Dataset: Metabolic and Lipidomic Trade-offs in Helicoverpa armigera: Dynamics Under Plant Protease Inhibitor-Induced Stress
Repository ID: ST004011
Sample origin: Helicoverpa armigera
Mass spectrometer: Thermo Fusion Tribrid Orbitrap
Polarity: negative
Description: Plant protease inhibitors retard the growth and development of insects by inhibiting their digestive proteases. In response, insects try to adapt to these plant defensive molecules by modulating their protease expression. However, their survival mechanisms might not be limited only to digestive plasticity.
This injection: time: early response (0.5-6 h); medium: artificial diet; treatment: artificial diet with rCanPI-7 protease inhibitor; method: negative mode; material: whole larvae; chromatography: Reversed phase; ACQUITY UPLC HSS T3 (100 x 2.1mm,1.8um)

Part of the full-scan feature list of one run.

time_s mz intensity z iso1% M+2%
470 677.2409 9.0e3 - - -
470 562.3485 9.0e3 - - -
471 495.3620 2.1e4 - - -
471 507.3508 1.3e4 - - -
471 714.2891 1.1e4 - - -
473 858.5504 4.9e4 1 51 -
473 494.3556 3.6e4 - - -
473 910.5428 1.9e4 - - -
473 770.4993 1.9e4 - - -
473 579.3171 1.7e4 - - -
473 550.3888 1.1e4 - - -
475 754.5032 4.8e4 1 49 -
475 994.5894 2.1e4 1 46 -
475 978.5303 1.3e4 1 53 -
477 840.5395 8.8e4 1 51 -
477 967.5707 8.6e4 1 60 40
477 703.3667 5.7e4 1 45 -
477 701.4273 5.2e4 1 45 -
477 826.4667 4.5e4 1 72 -
477 1091.5768 3.9e4 1 88 37
477 752.4872 3.4e4 1 45 -
477 836.5660 2.8e4 1 54 -
477 494.3592 2.8e4 - - -
477 671.2962 2.1e4 - - -
477 748.5137 1.9e4 - - -
477 877.4873 1.2e4 - - -
477 1045.5868 1.1e4 - - -
478 579.3603 7.7e4 1 28 40
478 543.3832 1.3e4 - - -
478 1173.2092 1.3e4 - - -
480 606.3792 2.5e4 - - -
480 587.4318 1.8e4 - - -
482 578.3131 5.0e4 - - -
482 1037.2349 2.8e4 1 37 -
482 615.4048 2.7e4 1 39 -
482 605.3760 1.8e4 - - -
482 631.4694 1.8e4 1 41 -
482 1105.2223 1.7e4 - - -
482 853.4872 1.3e4 - - -
482 509.3393 1.3e4 - - -
482 728.4870 1.2e4 - - -
482 911.5458 1.2e4 - - -
482 719.5104 1.1e4 1 56 -
482 908.5268 1.1e4 1 56 -
482 915.5628 9.1e3 - - -
484 595.4952 3.2e4 1 43 -
484 729.3824 1.4e4 - - -
484 585.4739 9.2e3 - - -
486 705.5317 2.7e4 - - -
486 611.4896 1.5e4 - - -
486 1027.2062 1.5e4 - - -
487 437.3058 4.9e4 1 27 -
487 959.2187 1.8e4 - - -
487 563.3399 1.8e4 1 40 -
489 519.4055 1.6e4 - - -
489 651.4953 1.2e4 - - -
491 760.5188 3.5e4 1 48 -
491 657.4849 1.6e4 1 56 -
493 355.2850 1.5e4 - - -
494 561.2656 6.9e4 1 39 31
494 985.6040 1.1e4 1 63 -
494 772.8019 9.8e3 - - -
494 918.8059 9.4e3 - - -
496 727.4378 3.4e4 1 38 -
496 580.8652 3.0e4 - - -
496 432.8648 1.9e4 - - -
496 850.8179 1.8e4 - - -
496 863.4126 1.7e4 1 51 -
496 786.8431 1.3e4 - - -
496 736.4919 1.3e4 - - -
496 435.8935 1.0e4 - - -
496 673.8752 9.4e3 - - -
496 593.4052 8.9e3 - - -
498 745.4985 2.5e4 1 52 -
498 795.4254 2.3e4 1 38 -
498 537.9002 2.1e4 - - -
498 683.5000 1.9e4 1 50 -
498 605.8876 1.7e4 - - -
498 813.4855 1.5e4 - - -
498 458.8680 1.3e4 - - -
498 931.4001 1.2e4 - - -
500 619.4214 1.6e4 - - -
500 1033.6248 1.5e4 1 55 -
500 987.6196 1.3e4 - - -
500 781.5081 1.0e4 - - -
500 496.9487 9.8e3 - - -
502 713.5209 5.7e4 1 40 -
502 308.9159 2.6e4 - - -
502 648.8526 2.3e4 - - -
502 594.8424 1.3e4 - - -
502 575.4577 1.2e4 - - -
502 395.2775 1.2e4 - - -
502 975.4761 1.2e4 1 70 -
502 708.8268 1.1e4 - - -
502 784.8280 9.5e3 - - -
502 1003.4460 9.2e3 - - -
502 1043.4628 9.0e3 - - -
503 659.4504 6.6e4 1 39 -
503 582.8806 4.8e4 1 15 -
503 792.8597 4.0e4 - - -
